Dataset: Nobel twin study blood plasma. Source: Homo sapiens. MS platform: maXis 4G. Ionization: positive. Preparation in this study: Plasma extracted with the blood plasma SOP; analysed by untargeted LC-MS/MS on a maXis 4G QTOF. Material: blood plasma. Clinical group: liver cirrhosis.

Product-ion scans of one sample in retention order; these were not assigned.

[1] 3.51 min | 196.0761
106.9914 : 4 | 123.0429 : 9 | 123.0782 : 5 | 130.0048 : 2 | 135.0737 : 2 | 138.0654 : 9 | 140.0655 : 6 | 141.0935 : 3 | 149.0547 : 5 | 154.8916 : 5 | 155.1201 : 4 | 158.9722 : 4 | 167.0761 : 6 | 170.9633 : 4 | 173.0415 : 5 | 174.9721 : 5 | 177.0806 : 5 | 178.0621 : 4 | 181.0034 : 5 | 182.0621 : 6 | 185.0746 : 7 | 194.1120 : 1 | 196.0758 : 100

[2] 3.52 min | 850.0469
121.0981 : 6 | 164.9214 : 6 | 199.1219 : 7 | 209.0892 : 6 | 224.0074 : 6 | 227.9286 : 7 | 274.9690 : 7 | 283.0218 : 6 | 324.9309 : 9 | 348.9676 : 6 | 360.9747 : 6 | 362.9525 : 7 | 384.9836 : 6 | 388.9910 : 9 | 392.1194 : 6 | 431.9427 : 8 | 540.9810 : 8 | 548.8987 : 8 | 583.4183 : 6 | 631.7375 : 6 | 675.9864 : 7 | 738.8246 : 6 | 776.9863 : 8 | 808.0074 : 100 | 809.0037 : 13 | 839.3774 : 6 | 847.4472 : 6 | 850.0446 : 19

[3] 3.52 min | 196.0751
135.9528 : 6 | 138.0654 : 5 | 139.0349 : 4 | 151.1011 : 5 | 154.1226 : 4 | 154.9918 : 4 | 155.0405 : 6 | 168.0771 : 5 | 177.1115 : 4 | 181.1163 : 3 | 182.9167 : 4 | 183.8594 : 2 | 185.0654 : 8 | 196.0765 : 100

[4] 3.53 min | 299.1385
83.0853 : 10 | 85.0029 : 8 | 123.0783 : 16 | 131.0017 : 8 | 137.0349 : 9 | 141.9630 : 8 | 146.0856 : 9 | 155.1046 : 11 | 169.9509 : 11 | 180.0827 : 8 | 181.0876 : 13 | 184.0737 : 8 | 187.0952 : 8 | 197.0061 : 10 | 210.0865 : 9 | 211.1258 : 15 | 220.9900 : 8 | 221.0111 : 8 | 225.0995 : 11 | 237.1105 : 8 | 240.0607 : 11 | 244.1489 : 11 | 245.1143 : 8 | 255.1171 : 8 | 271.1495 : 11 | 282.0545 : 8 | 283.0941 : 11 | 299.1385 : 100

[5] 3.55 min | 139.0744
79.0188 : 14 | 82.9455 : 11 | 96.9974 : 14 | 116.9657 : 10 | 124.0086 : 12 | 128.0429 : 14 | 136.0266 : 11 | 139.0766 : 100

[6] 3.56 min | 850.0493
83.0229 : 10 | 126.9743 : 7 | 227.9225 : 6 | 238.9556 : 7 | 248.9176 : 8 | 261.9620 : 7 | 299.9231 : 8 | 324.8414 : 6 | 334.9965 : 6 | 339.9447 : 9 | 359.9456 : 14 | 454.7751 : 7 | 560.0511 : 7 | 583.9725 : 6 | 584.4836 : 6 | 635.9680 : 6 | 655.9635 : 7 | 675.9811 : 26 | 676.9789 : 8 | 683.6796 : 7 | 694.0006 : 7 | 807.9298 : 6 | 808.0050 : 100 | 808.0790 : 6 | 808.5800 : 6 | 808.9692 : 21 | 809.0432 : 11 | 850.0606 : 18

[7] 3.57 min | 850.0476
107.9794 : 5 | 129.1049 : 5 | 174.0808 : 5 | 175.9864 : 6 | 226.0516 : 6 | 228.9065 : 7 | 263.9417 : 5 | 268.9189 : 4 | 416.7806 : 5 | 437.2403 : 5 | 450.2548 : 4 | 451.9559 : 6 | 494.7526 : 5 | 577.1577 : 4 | 604.8954 : 6 | 619.1448 : 4 | 631.2152 : 5 | 655.9808 : 5 | 683.0039 : 4 | 752.3596 : 7 | 778.6851 : 4 | 787.9886 : 5 | 808.0003 : 100 | 808.9650 : 5 | 809.0107 : 12 | 810.0073 : 5 | 826.7541 : 5 | 850.0401 : 30

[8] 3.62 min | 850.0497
147.1165 : 6 | 175.9894 : 11 | 197.0970 : 6 | 198.0150 : 9 | 216.9610 : 6 | 224.9200 : 7 | 228.9113 : 6 | 244.9806 : 6 | 265.9448 : 8 | 310.1471 : 6 | 341.9242 : 9 | 341.9485 : 7 | 380.9762 : 7 | 472.8091 : 6 | 522.8256 : 6 | 523.9519 : 6 | 525.9295 : 9 | 563.9619 : 8 | 566.9397 : 7 | 592.5403 : 7 | 627.6271 : 7 | 707.3575 : 7 | 726.3940 : 9 | 766.4888 : 7 | 807.9068 : 9 | 807.9960 : 100 | 809.0222 : 16 | 850.0399 : 11

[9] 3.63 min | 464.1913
84.0807 : 3 | 85.0294 : 2 | 122.0381 : 3 | 135.0045 : 2 | 137.0415 : 3 | 137.0577 : 9 | 139.0337 : 4 | 143.0497 : 5 | 147.0802 : 6 | 148.0860 : 4 | 171.0420 : 4 | 175.0759 : 8 | 187.0710 : 2 | 202.1071 : 3 | 202.7580 : 2 | 203.0697 : 42 | 204.0708 : 12 | 205.0701 : 4 | 227.1433 : 3 | 230.0572 : 2 | 239.1348 : 3 | 288.1592 : 100 | 289.1635 : 34 | 290.1557 : 3 | 349.0488 : 2 | 350.1355 : 3 | 412.2921 : 3 | 464.1941 : 71

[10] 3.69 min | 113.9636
90.9469 : 18 | 113.9637 : 100

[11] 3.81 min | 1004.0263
84.0809 : 11 | 129.0981 : 11 | 194.8728 : 10 | 239.0945 : 9 | 252.9066 : 11 | 319.9477 : 8 | 351.0215 : 9 | 370.0514 : 11 | 381.7217 : 11 | 394.9875 : 9 | 400.4446 : 14 | 439.0919 : 9 | 443.0842 : 12 | 455.0320 : 10 | 477.6738 : 8 | 488.8919 : 9 | 492.9273 : 16 | 493.0700 : 13 | 529.0022 : 11 | 597.2971 : 11 | 602.8843 : 9 | 647.4095 : 12 | 814.9776 : 10 | 845.1456 : 10 | 878.3967 : 9 | 943.9908 : 100 | 944.9888 : 35 | 992.1091 : 10

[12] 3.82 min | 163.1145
77.0050 : 8 | 104.0099 : 8 | 108.9927 : 10 | 111.0155 : 4 | 114.9572 : 8 | 117.0503 : 9 | 134.0649 : 11 | 145.1055 : 9 | 147.0863 : 11 | 163.1143 : 100

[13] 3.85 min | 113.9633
90.9465 : 13 | 100.9436 : 13 | 113.9634 : 100

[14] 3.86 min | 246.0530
83.0465 : 8 | 123.0808 : 8 | 124.0840 : 7 | 135.0020 : 3 | 151.0056 : 7 | 159.0084 : 7 | 162.0048 : 9 | 162.9998 : 8 | 180.9814 : 16 | 185.0475 : 8 | 187.0950 : 8 | 188.9259 : 8 | 197.0512 : 4 | 201.1304 : 7 | 203.9958 : 7 | 206.1356 : 8 | 218.1884 : 11 | 223.0139 : 9 | 226.1171 : 8 | 226.1734 : 7 | 228.2010 : 4 | 229.0385 : 12 | 238.0628 : 11 | 243.1091 : 8 | 246.0556 : 100

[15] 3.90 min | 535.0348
96.0142 : 6 | 119.0124 : 6 | 144.0855 : 6 | 157.9434 : 6 | 183.9413 : 8 | 184.1220 : 6 | 188.0755 : 29 | 201.9648 : 9 | 221.0016 : 6 | 227.0891 : 8 | 272.9609 : 8 | 301.9740 : 13 | 302.9902 : 57 | 303.9869 : 9 | 304.9847 : 12 | 319.9861 : 12 | 329.9398 : 7 | 337.0168 : 6 | 346.0865 : 6 | 347.9502 : 9 | 348.9807 : 33 | 349.9714 : 10 | 354.0057 : 7 | 359.0268 : 6 | 437.0357 : 8 | 473.9178 : 6 | 533.0406 : 8 | 535.0374 : 100

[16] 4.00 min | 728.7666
256.0764 : 17 | 259.0841 : 100 | 260.0889 : 14 | 265.0806 : 3 | 277.0973 : 2 | 374.1217 : 16 | 492.1659 : 4 | 495.1801 : 14 | 496.1776 : 2

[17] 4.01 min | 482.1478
246.0529 : 80 | 247.0581 : 12 | 248.0580 : 3 | 259.0844 : 100 | 260.0891 : 26 | 261.0924 : 4 | 264.0663 : 3 | 277.0945 : 2 | 285.1950 : 2 | 321.0601 : 2 | 479.2041 : 3

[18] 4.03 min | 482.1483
114.0622 : 3 | 159.0761 : 3 | 171.1161 : 4 | 197.1397 : 3 | 225.1590 : 3 | 231.1753 : 6 | 237.1085 : 6 | 240.1235 : 3 | 246.0536 : 59 | 247.0562 : 18 | 251.1774 : 7 | 259.0858 : 100 | 259.7930 : 3 | 260.0852 : 9 | 265.1206 : 3 | 269.1890 : 10 | 271.1217 : 4 | 287.2060 : 10 | 288.2027 : 10 | 293.0364 : 3 | 297.1740 : 3 | 304.2043 : 4 | 305.2094 : 4 | 316.9507 : 3 | 321.0590 : 3 | 339.0672 : 4 | 387.4645 : 4 | 480.2845 : 3

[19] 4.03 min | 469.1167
89.0100 : 13 | 101.0610 : 15 | 158.0838 : 14 | 183.1220 : 27 | 188.8895 : 16 | 189.0532 : 18 | 194.0934 : 23 | 195.1020 : 19 | 204.9060 : 14 | 205.1010 : 12 | 208.9682 : 13 | 217.0083 : 14 | 222.9138 : 12 | 237.1029 : 29 | 238.0972 : 12 | 246.0560 : 100 | 247.0411 : 32 | 260.0909 : 12 | 289.1511 : 20 | 292.0588 : 14 | 299.0484 : 17 | 300.1169 : 16 | 300.9580 : 15 | 305.0825 : 13 | 313.2125 : 14 | 336.0305 : 14 | 402.9024 : 13 | 467.2376 : 17

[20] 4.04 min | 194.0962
83.0113 : 13 | 84.9565 : 9 | 87.0437 : 15 | 110.0698 : 12 | 113.0969 : 13 | 115.9591 : 12 | 117.0319 : 12 | 124.1146 : 13 | 131.0849 : 10 | 132.0379 : 11 | 134.0156 : 18 | 146.9941 : 5 | 152.0758 : 16 | 157.0729 : 13 | 164.0358 : 10 | 167.0798 : 13 | 170.0358 : 14 | 177.1031 : 8 | 194.0976 : 100

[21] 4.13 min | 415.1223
179.0294 : 4 | 180.0803 : 3 | 191.0248 : 1 | 192.0809 : 5 | 193.0897 : 11 | 194.0922 : 1 | 222.0334 : 1 | 223.0459 : 2 | 225.0628 : 1 | 269.1090 : 1 | 283.1064 : 1 | 312.1190 : 1 | 315.9816 : 1 | 322.0992 : 2 | 326.0755 : 1 | 326.1307 : 1 | 337.1177 : 1 | 338.1259 : 1 | 354.0774 : 2 | 355.0764 : 3 | 356.0816 : 3 | 370.1008 : 58 | 371.1051 : 17 | 372.0995 : 7 | 398.1032 : 1 | 413.1824 : 1 | 415.1229 : 100

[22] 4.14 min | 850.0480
114.9856 : 12 | 143.9442 : 7 | 161.0893 : 9 | 222.0705 : 9 | 225.9273 : 7 | 236.9574 : 12 | 247.9305 : 8 | 278.9662 : 9 | 287.9644 : 8 | 319.9333 : 9 | 324.9991 : 8 | 361.1060 : 9 | 370.0262 : 10 | 388.9690 : 11 | 391.9420 : 7 | 407.8183 : 8 | 411.9317 : 7 | 554.4537 : 9 | 639.0362 : 8 | 657.2762 : 8 | 681.4330 : 8 | 692.3282 : 8 | 695.9830 : 11 | 709.5986 : 8 | 808.0016 : 100 | 809.0104 : 29 | 809.9955 : 17 | 850.0548 : 28

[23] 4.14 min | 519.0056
136.0751 : 13 | 139.8879 : 16 | 145.0990 : 21 | 196.0794 : 13 | 207.1432 : 16 | 218.0928 : 16 | 223.1303 : 13 | 228.1250 : 24 | 235.0257 : 15 | 238.8685 : 15 | 243.1336 : 20 | 250.9174 : 13 | 259.0904 : 22 | 277.9298 : 14 | 285.1198 : 32 | 307.9305 : 13 | 314.9758 : 16 | 323.2474 : 13 | 342.9762 : 14 | 357.1243 : 13 | 405.0224 : 15 | 418.9684 : 17 | 431.9821 : 15 | 454.9172 : 13 | 470.4903 : 18 | 479.1028 : 16 | 507.4964 : 100 | 513.1227 : 14

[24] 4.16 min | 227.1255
85.0263 : 4 | 115.9647 : 5 | 157.9904 : 5 | 161.9670 : 8 | 162.0112 : 4 | 167.9975 : 4 | 172.0694 : 6 | 175.1136 : 5 | 180.0794 : 18 | 181.1091 : 4 | 185.0036 : 5 | 186.0457 : 6 | 193.1242 : 6 | 204.9606 : 7 | 208.0769 : 13 | 222.9472 : 6 | 227.1275 : 100

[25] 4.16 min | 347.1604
82.0703 : 7 | 85.0273 : 11 | 91.0571 : 7 | 93.0675 : 7 | 99.0807 : 8 | 115.0425 : 12 | 122.0618 : 7 | 174.0909 : 10 | 188.0718 : 7 | 201.0196 : 8 | 207.1759 : 8 | 212.0920 : 17 | 215.1215 : 7 | 216.0967 : 16 | 217.0728 : 10 | 231.1156 : 16 | 233.1278 : 9 | 245.1315 : 14 | 252.1268 : 9 | 274.1447 : 7 | 284.1278 : 8 | 304.1126 : 10 | 307.2066 : 11 | 315.1356 : 14 | 328.2796 : 7 | 329.1496 : 16 | 345.1359 : 9 | 347.1628 : 100

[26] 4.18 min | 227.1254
84.9583 : 6 | 118.9150 : 8 | 119.9004 : 5 | 123.0802 : 9 | 125.9704 : 6 | 131.0013 : 8 | 131.9733 : 5 | 135.0320 : 10 | 137.0580 : 6 | 139.0023 : 7 | 142.0678 : 9 | 142.9815 : 9 | 145.1045 : 7 | 157.9871 : 18 | 163.1208 : 8 | 180.0838 : 9 | 181.0814 : 9 | 184.9724 : 6 | 185.0936 : 13 | 186.9784 : 5 | 188.9640 : 5 | 190.9583 : 9 | 200.1008 : 7 | 204.9758 : 4 | 205.0154 : 6 | 208.0729 : 33 | 220.9207 : 4 | 227.1244 : 100

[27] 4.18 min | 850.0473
135.1126 : 6 | 151.0030 : 8 | 164.9585 : 6 | 175.9859 : 6 | 177.0527 : 6 | 197.9470 : 8 | 234.9610 : 7 | 237.0985 : 6 | 243.9404 : 6 | 246.9219 : 7 | 253.8443 : 6 | 277.9540 : 5 | 342.0214 : 5 | 375.1560 : 7 | 409.0472 : 7 | 431.9600 : 6 | 434.3338 : 6 | 472.9630 : 6 | 630.0700 : 6 | 655.9745 : 13 | 657.0325 : 7 | 675.9819 : 10 | 718.7481 : 9 | 808.0051 : 100 | 808.1812 : 6 | 808.9984 : 16 | 809.9758 : 8 | 818.4310 : 6

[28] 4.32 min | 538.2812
126.0558 : 18 | 148.0034 : 68 | 172.9418 : 15 | 194.0820 : 17 | 199.0312 : 21 | 236.9716 : 17 | 259.0847 : 18 | 273.1334 : 15 | 341.2873 : 23 | 349.1882 : 21 | 367.1309 : 22 | 378.8327 : 18 | 393.0749 : 15 | 395.2477 : 24 | 413.2659 : 20 | 462.2734 : 26 | 483.1171 : 16 | 484.2436 : 30 | 496.9406 : 20 | 498.4995 : 78 | 498.6853 : 15 | 502.2493 : 39 | 503.2717 : 15 | 507.4987 : 66 | 512.1039 : 15 | 520.2653 : 35 | 521.2782 : 20 | 538.2843 : 100

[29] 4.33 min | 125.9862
84.9590 : 100 | 107.0438 : 15 | 120.0409 : 22

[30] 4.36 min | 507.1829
113.9626 : 14 | 131.0821 : 28 | 131.9756 : 15 | 135.0771 : 15 | 136.9211 : 21 | 182.9725 : 15 | 208.9524 : 21 | 211.9327 : 27 | 212.1449 : 13 | 213.9695 : 21 | 224.9476 : 13 | 236.1662 : 13 | 252.9828 : 15 | 325.1277 : 15 | 327.1692 : 13 | 343.1407 : 28 | 344.0887 : 16 | 363.1907 : 13 | 389.0779 : 14 | 441.1132 : 43 | 443.1388 : 100 | 444.1398 : 18 | 459.1210 : 24 | 461.1359 : 13 | 463.1392 : 13 | 465.1255 : 36 | 483.0859 : 13 | 500.9952 : 18
